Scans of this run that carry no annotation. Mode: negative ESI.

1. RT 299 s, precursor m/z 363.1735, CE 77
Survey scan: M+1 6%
#Mass	int
72.009	0.13
153.066	0.48
170.092	1.00
222.962	0.03

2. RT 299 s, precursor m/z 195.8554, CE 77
#Mass	int
61.988	1.00
65.468	0.06
75.125	0.07
119.994	0.07

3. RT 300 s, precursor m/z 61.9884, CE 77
#Mass	int
45.994	0.06
61.989	1.00

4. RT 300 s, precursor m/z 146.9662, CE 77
#Mass	int
45.994	0.03
61.988	1.00

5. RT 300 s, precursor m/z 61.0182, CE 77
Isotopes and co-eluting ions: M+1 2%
#Mass	int
61.018	1.00

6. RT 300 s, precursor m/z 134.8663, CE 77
#Mass	int
57.927	0.01
134.866	1.00

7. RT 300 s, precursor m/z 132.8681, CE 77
#Mass	int
56.894	0.01
78.994	0.01
110.116	0.01
132.868	1.00

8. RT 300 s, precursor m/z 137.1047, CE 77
#Mass	int
51.958	0.01
117.116	0.01
137.105	1.00

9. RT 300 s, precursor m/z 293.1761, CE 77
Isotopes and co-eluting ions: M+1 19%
#Mass	int
71.014	0.06
89.984	0.03
177.092	0.04
192.116	0.07
193.160	0.04
220.147	0.55
221.155	1.00
236.106	0.57
293.177	0.04

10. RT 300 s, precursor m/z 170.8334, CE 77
#Mass	int
42.026	0.06
56.891	0.06
72.009	0.17
73.008	0.06
73.013	0.31
83.976	0.06
97.076	0.08
110.079	0.07
153.066	0.13
154.069	1.00
170.833	0.40

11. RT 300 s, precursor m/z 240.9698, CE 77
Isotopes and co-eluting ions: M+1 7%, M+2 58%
#Mass	int
59.014	1.00
60.418	0.05
69.420	0.05
86.185	0.06
90.808	0.05
94.294	0.04
102.911	0.05
153.264	0.05

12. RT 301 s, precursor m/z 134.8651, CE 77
#Mass	int
134.866	1.00
134.893	0.02

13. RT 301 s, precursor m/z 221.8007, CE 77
#Mass	int
123.902	1.00
221.800	0.13

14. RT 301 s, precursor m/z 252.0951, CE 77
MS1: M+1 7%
#Mass	int
59.014	0.07
72.009	0.24
153.065	0.58
170.092	1.00

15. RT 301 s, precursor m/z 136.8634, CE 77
#Mass	int
46.002	0.02
59.014	0.02
90.096	0.02
136.863	1.00

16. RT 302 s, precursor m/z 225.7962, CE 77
#Mass	int
70.090	0.04
123.902	0.22
125.900	1.00
127.898	0.28
225.797	0.18

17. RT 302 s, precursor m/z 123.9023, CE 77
#Mass	int
49.025	0.04
52.050	0.03
82.041	0.03
106.959	0.03
123.902	1.00

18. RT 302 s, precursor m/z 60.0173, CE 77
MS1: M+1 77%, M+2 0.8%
#Mass	int
60.017	1.00

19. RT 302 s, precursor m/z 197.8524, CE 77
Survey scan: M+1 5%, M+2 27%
#Mass	int
45.994	0.05
47.287	0.04
61.988	1.00
62.822	0.04
197.853	0.05

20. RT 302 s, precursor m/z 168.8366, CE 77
#Mass	int
72.009	0.45
96.072	0.12
108.073	0.12
141.998	0.08
142.132	0.08
152.062	1.00
168.836	0.41

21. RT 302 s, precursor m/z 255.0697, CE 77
#Mass	int
61.989	1.00
92.970	0.07
110.077	0.05
213.071	0.06

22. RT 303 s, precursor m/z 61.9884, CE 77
#Mass	int
45.994	0.07
61.988	1.00

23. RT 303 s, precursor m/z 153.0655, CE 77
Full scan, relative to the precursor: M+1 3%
#Mass	int
43.292	0.14
47.467	0.15
51.107	0.15
74.797	0.15
77.491	0.16
103.752	0.15
109.076	0.46
139.038	0.18
153.066	1.00

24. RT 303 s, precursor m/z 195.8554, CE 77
#Mass	int
44.957	0.04
45.994	0.04
61.988	1.00
70.987	0.04

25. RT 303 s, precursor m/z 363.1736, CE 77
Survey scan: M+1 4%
#Mass	int
72.009	0.15
121.595	0.06
122.734	0.06
123.259	0.06
126.400	0.05
153.066	0.40
170.092	1.00

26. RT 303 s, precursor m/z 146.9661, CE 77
#Mass	int
45.994	0.05
61.988	1.00

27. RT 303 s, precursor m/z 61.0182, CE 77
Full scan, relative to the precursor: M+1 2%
#Mass	int
61.018	1.00

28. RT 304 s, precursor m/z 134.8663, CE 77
#Mass	int
46.060	0.01
46.062	0.01
46.980	0.01
78.107	0.01
134.866	1.00

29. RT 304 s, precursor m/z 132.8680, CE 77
#Mass	int
132.868	1.00

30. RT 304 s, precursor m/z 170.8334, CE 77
#Mass	int
72.009	0.17
73.013	0.25
97.076	0.08
110.079	0.08
114.010	0.08
125.908	0.08
153.065	0.09
154.069	0.68
170.833	1.00

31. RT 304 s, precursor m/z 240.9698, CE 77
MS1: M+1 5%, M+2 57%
#Mass	int
59.014	1.00
116.054	0.04
137.915	0.04

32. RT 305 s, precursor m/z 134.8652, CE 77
#Mass	int
134.866	1.00
134.894	0.02
134.907	0.01

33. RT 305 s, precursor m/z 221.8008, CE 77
#Mass	int
61.989	0.06
123.902	1.00
221.801	0.14

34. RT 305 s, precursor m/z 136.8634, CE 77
#Mass	int
46.002	0.03
59.014	0.02
82.988	0.02
90.096	0.03
93.046	0.02
132.176	0.02
136.863	1.00

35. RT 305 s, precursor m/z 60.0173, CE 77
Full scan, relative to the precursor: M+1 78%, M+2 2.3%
#Mass	int
59.014	0.01
60.017	1.00

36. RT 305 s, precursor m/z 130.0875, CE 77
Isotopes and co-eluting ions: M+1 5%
#Mass	int
130.061	0.01
130.088	1.00

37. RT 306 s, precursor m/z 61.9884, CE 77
#Mass	int
45.994	0.06
61.988	1.00

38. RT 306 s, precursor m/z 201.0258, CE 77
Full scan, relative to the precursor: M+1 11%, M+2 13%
#Mass	int
59.014	1.00
61.988	0.03
103.122	0.02
157.036	0.05
201.027	0.05

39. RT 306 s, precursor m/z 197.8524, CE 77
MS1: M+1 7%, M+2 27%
#Mass	int
45.994	0.04
61.988	1.00
64.065	0.03
79.008	0.03
197.854	0.03

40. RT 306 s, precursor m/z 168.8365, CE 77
#Mass	int
40.906	0.15
72.010	0.47
108.072	0.21
108.122	0.16
152.062	0.92
168.837	1.00

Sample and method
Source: Escherichia coli
Instrument: Thermo Orbitrap Exploris 240
Run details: dose: 4x MIC; time: 4 h; material: bacterial cell pellet; strain: clinical isolate
Data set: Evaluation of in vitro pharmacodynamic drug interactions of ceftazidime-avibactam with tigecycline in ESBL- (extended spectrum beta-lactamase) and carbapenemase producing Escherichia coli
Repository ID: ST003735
